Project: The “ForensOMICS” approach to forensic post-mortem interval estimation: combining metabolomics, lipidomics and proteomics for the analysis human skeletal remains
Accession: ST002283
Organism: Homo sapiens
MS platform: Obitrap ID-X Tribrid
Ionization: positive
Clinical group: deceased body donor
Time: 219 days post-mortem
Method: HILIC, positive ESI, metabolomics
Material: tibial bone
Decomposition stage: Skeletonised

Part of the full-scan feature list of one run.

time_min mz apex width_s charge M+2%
6.95 583.7431 6.3e4 3 - -
6.95 578.7449 6.1e4 4 - -
6.95 910.1190 5.9e4 6 - -
6.95 651.9833 5.6e4 6 - -
6.95 644.9066 5.1e4 7 - -
6.95 713.0073 5.1e4 12 - -
6.95 761.5461 4.9e4 6 2 -
6.95 844.5836 4.8e4 4 - -
6.95 888.1083 4.8e4 16 - -
6.95 673.9962 4.8e4 7 - -
6.95 805.5729 4.7e4 15 - -
6.95 716.4354 4.7e4 3 - -
6.95 804.4898 4.6e4 5 - -
6.95 680.8048 4.5e4 5 - -
6.95 490.2844 4.5e4 10 - -
6.95 588.7215 4.4e4 7 - -
6.95 298.1849 4.4e4 11 - -
6.95 385.3783 4.3e4 11 - -
6.95 492.3762 4.2e4 5 - -
6.95 451.8132 4.0e4 4 - -
6.95 550.9186 3.9e4 12 - -
6.95 607.9575 3.7e4 7 - -
6.95 936.5675 3.6e4 6 - -
6.95 571.7130 3.6e4 7 - -
6.95 651.7878 3.5e4 7 - -
6.95 289.2362 3.4e4 100 - -
6.95 661.4856 3.3e4 5 - -
6.95 668.9812 3.1e4 6 - -
6.95 483.4065 3.0e4 7 - -
6.95 132.1013 3.0e4 3 - -
6.96 173.4615 2.0e5 3 - -
6.96 139.9873 1.1e5 4 - -
6.96 607.4274 9.7e4 4 - -
6.96 776.4836 9.2e4 3 - -
6.96 858.5996 9.0e4 3 - -
6.96 549.0602 8.6e4 3 - -
6.96 468.8144 8.1e4 3 - -
6.96 621.7680 7.9e4 11 - -
6.96 638.9706 6.7e4 8 - -
6.96 637.1128 6.6e4 3 - -
6.96 687.6378 5.8e4 3 - -
6.96 186.9555 4.8e4 7 - -
6.96 665.7947 4.6e4 4 - -
6.96 696.0095 3.8e4 17 - -
6.96 701.5579 3.6e4 9 - -
6.96 331.0010 3.3e4 14 - -
6.96 784.0614 3.2e4 21 - -
6.96 589.7581 3.1e4 12 - -
6.96 950.7231 2.9e4 5 - -
6.98 767.4838 3.2e4 6 - -
7.00 112.0500 4.6e4 4 - -
7.01 221.0913 3.9e4 4 - -
7.01 479.6425 3.7e4 14 - -
7.03 132.1126 3.6e4 5 - -
7.04 178.1431 1.0e5 5 - -
7.04 146.1169 9.9e4 6 - -
7.04 171.1234 3.8e4 8 - -
7.05 197.1389 5.6e4 7 - -
7.06 155.0809 6.2e4 8 - -
7.07 636.4439 3.4e4 6 - -
7.07 665.7946 3.3e4 8 3 -
7.07 611.7197 3.3e4 17 - -
7.07 641.0710 2.9e4 8 - -
7.08 842.5239 3.2e4 17 - -
7.08 543.3382 3.2e4 8 - -
7.09 626.3951 3.1e4 4 - -
7.11 115.0860 1.6e5 5 - -
7.11 519.7756 3.5e4 33 - -
7.11 172.1073 3.1e4 8 - -
7.12 524.7066 4.5e4 9 - -
7.12 138.0544 3.9e4 5 - -
7.12 612.7589 3.8e4 15 - -
7.12 881.1145 3.5e4 6 - -
7.12 354.2842 3.4e4 11 - -
7.12 589.7582 3.3e4 21 - -
7.14 127.0860 7.4e4 11 - -
7.14 713.0092 2.9e4 10 - -
7.14 134.1170 1.5e5 5 - -
7.14 327.1652 6.1e4 5 - -
7.16 888.1078 3.7e4 9 - -
7.16 141.9580 3.3e4 19 - -
7.17 195.1120 5.6e4 5 - -
7.17 519.0403 4.1e4 7 - -
7.17 236.9377 3.7e4 47 - -
7.17 423.7758 3.5e4 9 - -
7.17 130.1625 2.9e4 13 - -
7.19 173.4626 6.5e4 6 - -
7.22 196.1437 1.4e5 5 - -
7.22 664.4158 3.3e4 4 - -
7.25 304.8847 3.7e4 16 - -
7.27 181.0250 4.3e4 4 - -
7.28 137.0453 3.3e4 4 - -
7.29 428.7974 1.7e5 3 - -
7.29 412.7824 1.1e5 3 - -
7.29 429.8089 1.0e5 4 - -
7.29 496.8134 9.0e4 2 - -
7.29 568.7147 7.9e4 4 - -
7.29 510.8249 6.0e4 3 - -
7.29 487.8096 5.9e4 4 - -
7.29 588.7207 5.7e4 4 - -
7.29 571.7128 5.4e4 4 - -
7.29 513.8219 4.6e4 7 - -
7.29 511.8282 3.7e4 8 - -
7.30 118.0970 1.7e5 4 - -
7.30 437.2345 3.3e4 12 - -
7.32 301.8872 5.7e4 24 - -
7.32 224.1273 3.6e4 3 - -
7.33 270.1913 3.7e4 4 - -
7.34 494.3175 3.9e4 13 - -
7.35 173.4598 1.0e5 2 - -
7.35 212.1497 6.9e4 6 - -
7.35 550.2488 6.6e4 5 - -
7.35 638.6980 5.7e4 33 - -
7.35 136.0500 4.5e4 5 - -
7.35 655.4121 3.1e4 12 - -
7.36 410.7868 1.5e5 3 - -
7.36 184.9848 1.5e5 78 - -
7.36 306.8909 1.0e5 7 - -
7.36 587.7368 1.0e5 6 - -
7.36 687.6371 8.1e4 2 - -
7.36 488.8207 7.5e4 3 - -
7.36 468.8146 6.1e4 5 - -
7.36 140.9951 5.4e4 51 - -
7.36 527.7136 5.3e4 6 - -
7.36 141.9827 5.3e4 8 - -
7.36 308.8863 4.4e4 7 - -
7.36 141.0764 4.0e4 5 - -
7.36 145.9538 3.3e4 24 - -
7.36 493.8165 3.2e4 7 - -
7.37 427.8131 8.6e4 5 - -
7.37 428.7971 7.0e4 6 - -
7.39 143.9583 6.3e4 10 - -
7.39 700.5544 5.7e4 6 - -
7.39 161.9689 3.7e4 25 - -
7.40 553.7229 9.1e4 2 - -
7.40 115.0860 8.3e4 5 - -
7.40 778.5449 8.2e4 2 - -
7.40 622.3931 4.9e4 7 - -
7.40 607.7619 4.7e4 27 - -
7.40 709.5134 4.4e4 6 - -
7.40 718.0219 4.2e4 15 - -
7.40 217.1054 4.2e4 13 - -
7.40 757.0336 4.1e4 9 - -
7.40 342.2114 3.9e4 25 - -
7.40 887.6055 3.8e4 6 - -
7.40 729.5892 3.7e4 3 - -
7.40 598.0837 3.6e4 4 - -
7.40 827.5845 3.5e4 3 - -
7.40 329.2348 3.2e4 6 - -
7.40 864.5325 2.9e4 11 - -
7.40 423.7759 2.9e4 7 - -
7.41 149.0703 2.9e4 24 - -
7.42 198.1228 4.2e4 6 - -
7.42 350.3253 3.1e4 3 - -
7.42 892.5400 3.0e4 21 - -
7.43 154.0968 1.1e5 5 - -
7.43 240.1795 1.0e5 7 - -
7.43 386.2378 6.3e4 5 - -
7.43 142.0856 4.6e4 21 - -
7.43 828.5137 3.8e4 21 - -
7.43 143.1173 3.7e4 6 - -
7.43 651.1189 3.4e4 4 - -
7.43 666.4665 3.3e4 5 - -
7.43 627.4339 3.0e4 5 - -
7.43 518.3157 2.9e4 6 - -
7.43 114.0656 2.9e4 6 - -
7.45 189.0684 5.3e4 5 - -
7.45 741.4641 4.3e4 20 - -
7.45 156.1125 3.6e4 34 - -
7.46 460.3105 1.2e5 26 - -
7.46 552.6843 1.1e5 2 - -
7.46 173.4589 8.5e4 4 - -
7.46 721.5043 7.8e4 33 - -
7.46 653.4116 6.9e4 9 - -
7.46 524.7068 6.7e4 5 - -
7.46 697.4378 6.6e4 3 - -
7.46 660.9835 6.6e4 6 - -
7.46 656.5282 6.3e4 6 - -
7.46 739.5333 5.8e4 2 - -
7.46 924.1369 5.1e4 16 - -
7.46 519.0410 5.0e4 13 - -
7.46 640.7366 4.7e4 9 - -
7.46 822.5705 4.4e4 10 - -
7.46 815.0750 4.3e4 11 - -
7.46 614.4818 4.2e4 10 - -
7.46 468.3879 3.9e4 14 - -
7.46 392.3727 3.7e4 5 - -
7.46 379.2481 3.6e4 28 - -
7.46 392.7479 3.2e4 19 - -
7.46 541.4169 3.2e4 6 - -
7.46 690.9935 3.1e4 15 - -
7.46 305.3020 2.9e4 7 - -
7.46 474.2891 2.9e4 7 - -
7.46 713.0061 2.9e4 3 - -
7.47 563.4012 1.0e5 7 - -
7.47 708.5091 7.0e4 24 - -
7.47 384.1871 6.3e4 5 - -
7.47 651.9843 4.9e4 5 - -
7.47 945.6478 4.7e4 4 - -
7.47 568.7334 4.0e4 10 3 -
7.47 563.4294 3.7e4 7 - -
7.47 572.9314 3.4e4 26 - -
7.47 651.4525 3.1e4 6 - -
7.47 921.6876 3.0e4 7 - -
7.49 607.9575 3.9e4 28 - -
7.50 695.5080 6.8e4 16 - -
7.50 629.9702 5.9e4 5 - -
7.50 270.1914 5.2e4 3 - -
7.50 159.1234 4.7e4 5 - -
7.50 833.6360 4.6e4 26 - -
7.50 261.1434 4.4e4 4 - -
7.50 417.2879 3.4e4 11 - -
7.50 141.0652 3.4e4 5 - -
7.50 729.5896 3.1e4 24 - -
7.50 960.5909 3.0e4 3 - -
7.52 427.8130 1.4e5 2 - -
7.52 410.7869 1.2e5 2 - -
7.52 472.7961 1.2e5 2 - -
7.52 428.7972 8.3e4 3 - -
7.52 468.8147 7.0e4 3 - -
7.52 571.7130 2.9e4 7 - -
7.53 696.0093 4.4e4 16 - -
7.53 636.4430 3.3e4 5 - -
7.53 762.0483 3.1e4 20 - -
7.53 304.8849 2.9e4 8 - -
7.54 798.4980 4.0e4 13 - -
7.54 510.4347 3.6e4 12 - -
7.54 215.1381 3.6e4 5 - -
7.54 713.0071 3.6e4 2 - -
7.54 776.4845 3.5e4 16 - -
7.54 250.9991 3.2e4 11 - -
7.54 598.0835 3.2e4 10 - -
7.54 401.7626 3.1e4 5 - -
7.54 654.4133 3.1e4 5 - -
7.54 760.4613 3.1e4 10 - -
7.54 377.3255 3.1e4 12 - -
7.54 811.5085 3.0e4 4 - -
7.54 837.0876 3.0e4 9 - -
7.57 186.9554 3.0e4 10 - -
7.58 372.2586 1.6e5 37 1 -
7.58 173.4594 8.1e4 2 - -
7.58 186.9802 6.7e4 21 - -
7.58 713.3119 5.4e4 4 1 -
7.58 198.1229 4.4e4 5 - -
7.58 150.0655 3.6e4 4 - -
7.58 592.3882 3.6e4 29 - -
7.58 651.1188 3.3e4 8 - -
7.58 253.1647 3.1e4 3 - -
7.59 646.9677 4.0e4 6 - -
7.59 946.1521 3.3e4 3 - -
7.60 157.1077 9.6e4 5 - -
7.60 666.1289 2.9e4 6 - -
7.61 519.7754 3.2e4 9 - -
7.62 164.1274 1.1e5 5 - -
7.62 180.1488 3.4e4 5 - -
7.63 173.4614 8.2e4 3 - -
7.63 174.0378 3.2e4 3 - -
7.63 806.0735 2.9e4 9 - -
7.64 152.0560 1.5e5 4 - -
7.64 740.0355 4.1e4 16 - -
7.66 481.2605 3.3e4 16 - -
7.67 327.1651 5.5e4 5 - -
7.67 640.7364 3.4e4 16 - -
7.67 945.6488 3.3e4 6 - -
7.67 115.0861 3.3e4 5 - -
7.68 804.4869 2.9e4 12 - -
7.69 611.3854 8.2e4 3 - -
7.69 386.2380 3.6e4 15 - -
7.69 494.3175 3.3e4 6 - -
7.69 598.0837 3.2e4 19 - -
7.69 358.2068 3.2e4 6 - -
7.69 767.4843 2.9e4 8 - -
7.69 142.0969 2.9e4 13 - -
7.70 313.1495 6.0e4 5 - -
7.71 384.1873 8.2e4 5 - -
7.74 550.2491 8.4e4 5 1 -
7.75 210.1230 1.3e5 4 - -
7.75 416.2845 1.2e5 38 1 -
7.75 548.3624 5.7e4 34 - -
7.75 651.4820 5.1e4 6 - -
7.75 235.1180 5.0e4 5 - -
7.75 783.5596 4.7e4 28 - -
7.75 192.1011 4.0e4 7 - -
7.75 885.5468 3.5e4 29 - -
7.75 805.5734 3.4e4 8 - -
7.75 585.9443 3.3e4 17 - -
7.75 378.3573 3.2e4 48 - -
7.75 888.1074 3.0e4 15 - -
7.75 636.4133 3.0e4 4 - -
7.76 535.9001 1.1e5 10 - -
7.76 504.3364 6.7e4 28 - -
7.76 305.1559 3.9e4 4 - -
7.76 541.4167 3.7e4 12 - -
7.76 622.3939 3.1e4 10 - -
7.76 877.6620 3.0e4 51 - -
7.77 141.0653 6.0e4 5 - -
7.77 612.4244 3.3e4 5 - -
7.77 902.6257 3.0e4 7 - -
7.79 111.0912 8.9e4 108 - -
7.79 710.4469 8.0e4 2 - -
7.79 629.4687 6.0e4 6 - -
7.79 626.0612 5.0e4 5 - -
7.79 593.0865 3.9e4 9 - -
7.79 572.9312 3.8e4 9 - -
7.79 401.7626 3.4e4 2 - -
7.79 907.5604 3.4e4 5 - -
7.79 349.8910 3.3e4 8 - -
7.79 480.7851 2.9e4 19 - -
7.80 173.4602 1.1e5 7 - -
7.82 281.9035 4.7e4 8 - -
7.83 226.9506 5.2e4 8 - -
7.83 524.3724 4.0e4 6 - -
7.83 196.1253 3.1e4 19 - -
7.83 410.7869 2.9e4 13 - -
7.85 622.3938 3.1e4 10 - -
7.86 508.9924 3.4e4 3 - -
7.88 583.0738 2.9e4 14 - -
7.89 597.7493 2.9e4 12 - -
7.92 174.9561 3.0e4 9 - -
7.93 343.0046 4.7e4 5 - -
7.93 501.0524 3.9e4 3 - -
7.94 285.0459 1.4e5 4 - -
7.94 717.0583 7.9e4 3 - -
7.94 446.0525 6.9e4 4 - -
7.94 709.0702 6.2e4 4 - -
7.94 391.0528 5.8e4 3 - -
7.94 290.0012 5.7e4 5 - -
7.94 342.0433 5.2e4 4 - -
7.94 393.0499 5.0e4 4 - -
7.94 448.0495 3.8e4 3 - -
7.94 552.0581 3.5e4 2 - -
7.94 538.3436 3.0e4 5 - -
7.94 741.0957 2.9e4 4 - -
7.95 338.0489 1.7e5 4 - -
7.95 713.0641 1.6e5 4 - -
7.95 340.0463 1.4e5 4 - -
7.95 711.0672 1.3e5 3 - -
7.95 715.0612 1.3e5 3 - -
7.95 283.0488 8.4e4 4 - -
7.95 336.0519 7.6e4 4 - -
7.95 287.0429 7.2e4 5 - -
7.95 444.0554 6.0e4 4 - -
7.95 177.0428 4.8e4 3 - -
7.95 179.0398 4.1e4 4 - -
7.95 497.0582 4.1e4 3 - -
7.95 499.0555 4.0e4 4 - -
7.95 719.0555 3.4e4 3 - -
7.95 289.0400 3.4e4 3 - -
7.95 395.0464 3.0e4 3 - -
7.95 288.0042 2.9e4 5 - -
7.95 345.0017 4.2e4 5 - -
7.95 718.0204 4.0e4 5 - -
7.95 291.9982 3.5e4 3 - -
7.95 442.0583 3.0e4 3 - -
7.96 150.1119 1.7e5 5 - -
7.96 256.1756 3.0e4 4 - -
7.97 159.1234 8.7e4 4 - -
7.98 157.1078 3.7e4 5 - -
8.00 708.5088 5.0e4 6 1 -
8.02 141.9581 1.3e5 6 - -
8.02 303.8827 1.1e5 5 - -
8.02 182.9845 7.8e4 4 - -
8.02 159.9686 3.3e4 6 - -
8.02 739.5331 2.9e4 5 2 -
8.03 521.7710 4.5e4 5 - -
8.03 297.2413 3.2e4 95 - -
8.04 226.9507 5.1e4 2 - -
8.04 470.8104 4.7e4 6 - -
8.04 140.0813 4.0e4 4 - -
8.04 281.9035 3.5e4 2 - -
8.04 214.2521 3.4e4 10 - -
8.04 216.9218 3.1e4 2 - -
8.05 629.4685 6.3e4 2 - -
8.05 721.5043 5.4e4 8 1 -
8.05 136.9937 4.7e4 19 - -
8.05 582.3694 3.5e4 3 - -
8.05 622.4388 3.2e4 8 - -
8.05 563.4297 3.1e4 5 - -
8.05 114.0657 3.1e4 31 - -
8.05 585.4420 3.0e4 7 - -
8.05 123.0548 2.9e4 5 - -
8.06 306.8912 4.3e4 6 - -
8.09 112.8952 6.7e4 9 - -
8.09 592.4171 5.3e4 3 - -
8.09 802.5225 4.1e4 3 - -
8.09 582.3935 3.7e4 9 - -
8.09 537.7445 3.7e4 4 - -
8.10 365.1566 1.9e5 8 - -
8.10 541.2602 1.1e5 9 - -
8.10 658.3953 1.0e5 6 - -
8.10 585.2861 7.3e4 9 - -
8.10 132.1014 6.9e4 8 - -
8.10 746.4475 6.7e4 7 1 -
8.10 768.4600 6.3e4 7 - -
8.10 614.8707 5.0e4 6 - -
8.10 666.3918 4.9e4 6 - -
8.10 780.5099 4.2e4 9 - -
8.10 688.9066 3.9e4 5 - -
8.10 670.9459 3.7e4 6 - -
8.10 410.1861 3.6e4 9 - -
